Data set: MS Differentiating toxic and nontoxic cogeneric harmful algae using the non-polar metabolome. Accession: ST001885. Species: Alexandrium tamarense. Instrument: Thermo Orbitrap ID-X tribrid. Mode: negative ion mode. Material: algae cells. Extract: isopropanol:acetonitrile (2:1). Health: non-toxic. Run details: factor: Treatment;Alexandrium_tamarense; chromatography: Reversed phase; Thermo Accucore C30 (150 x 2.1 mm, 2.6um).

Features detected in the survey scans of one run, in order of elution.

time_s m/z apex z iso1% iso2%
313 695.504 3.8e5 1 41 -
313 753.555 1.9e5 1 49 -
313 511.485 1.0e5 - - -
313 574.497 7.5e4 - - -
314 649.513 3.9e5 1 39 -
314 571.497 2.0e5 1 42 38
314 749.534 1.2e5 1 39 -
314 642.531 1.1e5 - - -
314 1623.254 7.9e4 1 118 -
314 620.526 7.7e4 - - -
314 1086.649 1.1e5 1 64 -
314 844.571 1.1e5 1 42 -
314 638.536 9.9e4 - - -
314 731.594 9.8e4 - - -
314 940.645 9.5e4 1 73 -
314 597.017 8.1e4 - - -
315 1253.974 5.0e5 1 73 31
315 635.489 2.6e5 - - -
315 1279.973 1.8e5 1 84 -
315 1035.643 1.0e5 - - -
315 984.542 3.3e5 - - -
315 1626.110 3.2e5 1 111 71
315 1490.058 2.4e5 1 111 -
315 218.989 9.5e4 - - -
316 746.487 1.7e5 - - -
316 1542.023 1.5e5 1 147 -
316 1089.504 1.4e5 1 80 -
316 1976.189 1.3e5 - - -
316 986.558 1.1e5 1 72 -
316 1684.081 1.6e5 1 73 65
316 727.494 1.0e5 1 51 -
316 947.498 9.6e4 - - -
317 1859.204 2.1e5 1 131 90
317 793.474 1.7e5 - - -
317 826.569 1.5e5 1 69 -
317 749.467 7.5e4 - - -
318 1839.067 2.6e5 - - -
318 970.518 4.7e5 - - -
318 1054.458 1.8e5 - - -
318 1027.494 1.4e5 1 93 -
318 1037.533 1.2e5 - - -
318 1085.529 9.7e4 - - -
318 998.522 9.7e4 - - -
318 1701.101 9.3e4 - - -
318 1010.538 9.1e4 - - -
318 1083.488 9.0e4 - - -
319 200.859 2.2e5 - - -
319 1930.048 1.4e5 1 127 -
319 1765.952 1.2e5 - - -
319 1850.997 9.3e4 - - -
319 1836.063 3.2e5 1 136 108
319 173.435 2.7e5 - - -
319 1840.068 1.6e5 - - -
319 1933.056 1.2e5 - - -
319 961.962 1.2e5 - - -
319 945.203 1.2e5 - - -
319 1103.520 9.7e4 1 63 -
319 764.581 9.6e4 - - -
319 962.979 8.0e4 - - -
319 907.510 7.4e4 - - -
320 1065.512 2.5e5 1 58 -
320 997.519 1.8e5 - - -
320 1041.509 1.7e5 1 55 -
320 1699.094 1.5e5 - - -
320 664.308 1.3e5 - - -
320 939.506 8.1e4 - - -
320 1008.535 1.9e5 1 90 -
320 1053.454 1.9e5 - - -
320 1050.546 1.2e5 1 87 -
320 1036.530 1.0e5 - - -
321 212.911 1.4e5 - - -
321 952.517 1.1e5 - - -
321 1793.098 9.7e4 1 88 -
321 1086.532 7.8e4 - - -
321 994.633 1.7e5 1 66 -
322 884.564 3.5e5 1 62 -
322 819.586 2.3e5 - - -
322 1404.851 1.8e5 - - -
322 722.503 1.4e5 - - -
323 1894.075 2.9e5 - - -
323 1518.061 2.0e5 1 51 -
323 1593.044 8.7e4 - - -
323 1039.514 2.2e5 - - -
323 1015.566 1.6e5 1 66 -
323 598.497 1.3e5 - - -
323 775.558 1.2e5 - - -
324 685.505 4.6e5 1 48 -
324 900.658 4.1e5 1 75 14
324 1741.103 2.4e5 1 109 93
324 1354.006 1.9e5 1 83 56
324 987.561 1.6e5 - - -
324 570.510 1.3e5 - - -
324 1403.848 1.1e5 - - -
324 1566.969 1.1e5 - - -
324 929.493 4.2e5 1 55 17
324 626.536 3.5e5 1 35 -
324 987.543 1.4e5 - - -
324 1097.517 1.4e5 - - -
324 1609.039 1.3e5 - - -
324 925.512 1.3e5 - - -
